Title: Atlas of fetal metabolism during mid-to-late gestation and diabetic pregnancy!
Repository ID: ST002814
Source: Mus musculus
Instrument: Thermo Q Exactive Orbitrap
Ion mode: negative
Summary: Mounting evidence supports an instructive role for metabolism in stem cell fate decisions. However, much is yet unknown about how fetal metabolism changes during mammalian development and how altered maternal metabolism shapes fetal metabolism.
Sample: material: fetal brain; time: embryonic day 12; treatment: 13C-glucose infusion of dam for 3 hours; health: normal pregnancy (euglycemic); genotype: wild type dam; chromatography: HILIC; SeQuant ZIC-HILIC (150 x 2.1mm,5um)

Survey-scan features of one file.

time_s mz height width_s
252 330.1291 2.4e4 26
252 257.9235 2.0e4 175
252 372.9692 1.8e4 42
256 245.0767 2.7e5 33
256 221.0108 1.5e5 33
256 92.0360 1.5e5 33
256 217.0340 1.4e5 33
256 182.9881 1.1e5 39
256 223.0380 8.9e4 29
256 174.0757 5.9e4 30
256 145.0125 5.6e4 33
256 172.0599 4.4e4 36
256 184.9869 4.0e4 121
256 154.9457 3.8e4 39
256 343.0616 2.5e4 20
256 279.0378 2.4e4 20
256 232.9234 2.3e4 33
256 168.0569 2.2e4 55
259 172.9563 2.0e5 46
259 89.0291 1.7e5 29
259 90.0164 1.2e5 36
259 226.0820 9.2e4 30
259 181.0160 8.9e4 23
259 242.0986 6.2e4 49
259 130.1012 6.1e4 13
259 174.0392 5.5e4 36
259 149.0542 4.5e4 30
259 346.1174 3.6e4 13
259 166.0765 3.6e4 71
259 166.0602 3.2e4 80
259 173.9560 2.6e4 26
259 165.0211 2.5e4 33
259 413.1657 2.3e4 17
259 224.0816 2.2e4 238
259 249.1484 2.1e4 213
259 339.0489 1.8e4 13
259 386.1801 1.7e4 30
262 92.0567 2.0e5 29
262 325.9660 1.6e5 20
262 298.0225 1.4e5 23
262 182.9342 1.3e5 42
262 151.9794 1.1e5 13
262 130.0685 9.5e4 32
262 398.0865 7.4e4 17
262 151.9526 6.4e4 16
262 157.0116 5.8e4 26
262 151.9943 5.5e4 29
262 92.0375 4.2e4 39
262 342.0123 4.1e4 17
262 182.9288 3.5e4 128
262 304.0512 3.2e4 20
262 235.0380 3.1e4 16
262 166.1106 2.8e4 30
262 117.0368 2.4e4 20
262 181.0253 2.3e4 58
262 122.0708 2.3e4 26
262 157.0603 1.6e4 92
265 89.0349 1.1e5 33
265 183.0274 1.1e5 74
265 130.1247 8.9e4 32
265 173.9826 8.1e4 29
265 301.9993 5.8e4 16
265 130.0802 5.6e4 23
265 363.0887 4.5e4 26
265 372.1032 4.1e4 13
265 365.1369 3.4e4 39
265 324.1648 3.3e4 13
265 197.0207 3.3e4 35
265 142.9945 2.8e4 45
265 184.0711 2.8e4 29
265 144.0438 2.6e4 16
265 130.0655 2.4e4 22
265 256.0928 2.1e4 22
265 361.1490 1.9e4 115
265 176.0449 1.6e4 23
269 119.0333 2.5e5 57
269 207.0760 2.0e5 29
269 270.1009 8.1e4 26
269 151.9502 6.1e4 20
269 201.1117 4.5e4 42
269 131.0438 3.6e4 29
269 131.0827 2.7e4 35
269 370.0909 2.7e4 16
269 151.9924 2.5e4 23
269 160.9478 2.3e4 102
269 339.1215 2.1e4 26
269 322.1128 2.0e4 25
269 218.0658 1.9e4 25
269 127.0749 1.5e4 29
272 236.9787 1.2e5 16
272 130.1020 1.1e5 19
272 308.0722 1.0e5 19
272 152.0210 8.5e4 26
272 220.1177 4.2e4 38
272 411.1252 4.1e4 32
272 196.0714 4.0e4 32
272 130.0900 3.9e4 35
272 128.0496 2.6e4 16
272 267.0822 2.5e4 16
272 487.1844 1.9e4 35
272 272.1074 1.6e4 26
272 182.0643 1.4e4 26
275 158.1170 2.2e5 35
275 235.9523 2.2e5 16
275 176.0549 1.7e5 35
275 533.2262 1.1e5 42
275 182.9903 1.1e5 26
275 220.0916 8.8e4 26
275 273.0753 8.1e4 19
275 152.0084 7.5e4 29
275 348.0897 7.2e4 35
275 280.0775 7.2e4 19
275 300.1189 6.3e4 19
275 236.0036 6.3e4 41
275 281.0978 6.2e4 13
275 130.0816 4.2e4 26
275 213.0115 3.9e4 16
275 444.1967 3.9e4 25
275 350.0963 1.6e4 25
278 264.1078 2.1e5 35
278 250.0670 5.8e4 22
278 286.0896 2.2e4 32
278 256.0662 2.2e4 22
278 205.0895 2.1e4 44
278 225.0425 1.8e4 25
281 112.0217 9.3e4 32
281 130.0701 9.0e4 32
281 144.9738 8.2e4 83
281 136.0058 7.2e4 35
281 179.0652 5.5e4 32
281 158.0183 2.9e4 28
281 150.0156 2.8e4 29
281 207.0246 2.7e4 22
281 185.0916 2.2e4 38
281 316.1388 1.7e4 34
281 130.0957 1.6e4 22
281 129.9986 1.5e4 86
281 476.1686 1.4e4 38
281 131.0697 1.4e4 34
281 187.0833 1.3e4 19
285 202.1071 2.7e5 38
285 156.0116 2.1e5 31
285 157.0149 9.9e4 28
285 253.0489 8.2e4 31
285 184.0965 5.5e4 32
285 184.9663 5.4e4 28
285 131.0082 4.3e4 28
285 390.1323 4.1e4 32
285 471.1897 4.1e4 44
285 112.0136 3.5e4 25
285 229.0065 2.9e4 19
285 113.0251 2.5e4 32
285 130.0129 2.3e4 32
285 130.0933 2.1e4 22
288 195.0430 1.0e5 25
288 182.8988 8.3e4 58
288 209.0400 7.1e4 25
288 145.9987 5.9e4 13
288 248.0764 5.5e4 51
288 296.0723 5.0e4 28
288 342.1212 4.5e4 16
288 130.1264 4.0e4 22
288 289.0668 3.4e4 25
288 148.0351 3.3e4 13
288 184.9511 3.2e4 51
288 235.0911 2.9e4 48
288 127.0496 2.8e4 28
288 381.1872 2.4e4 16
288 233.0201 2.2e4 16
288 178.0621 2.1e4 28
288 215.1024 1.9e4 28
288 120.0368 1.6e4 25
288 355.1163 1.5e4 13
288 162.0757 1.4e4 16
288 169.0855 1.4e4 31
291 82.0283 7.4e4 35
291 145.9965 7.3e4 25
291 188.0349 6.3e4 25
291 100.0388 5.1e4 31
291 134.0807 4.9e4 31
291 231.0221 4.7e4 25
291 489.2003 4.7e4 48
291 265.1218 4.3e4 19
291 147.9937 3.9e4 16
291 232.0248 3.5e4 25
291 266.0618 2.6e4 28
291 146.0676 2.4e4 16
291 212.0583 2.2e4 22
291 137.0228 2.2e4 32
291 198.0532 2.1e4 22
291 357.1326 2.1e4 19
291 165.0753 2.0e4 19
291 148.0609 1.9e4 28
291 390.1135 1.5e4 19
294 267.0724 1.9e5 32
294 150.0379 1.9e5 22
294 74.0232 1.6e5 28
294 139.0133 1.5e5 28
294 291.0822 8.0e4 25
294 322.0075 6.8e4 28
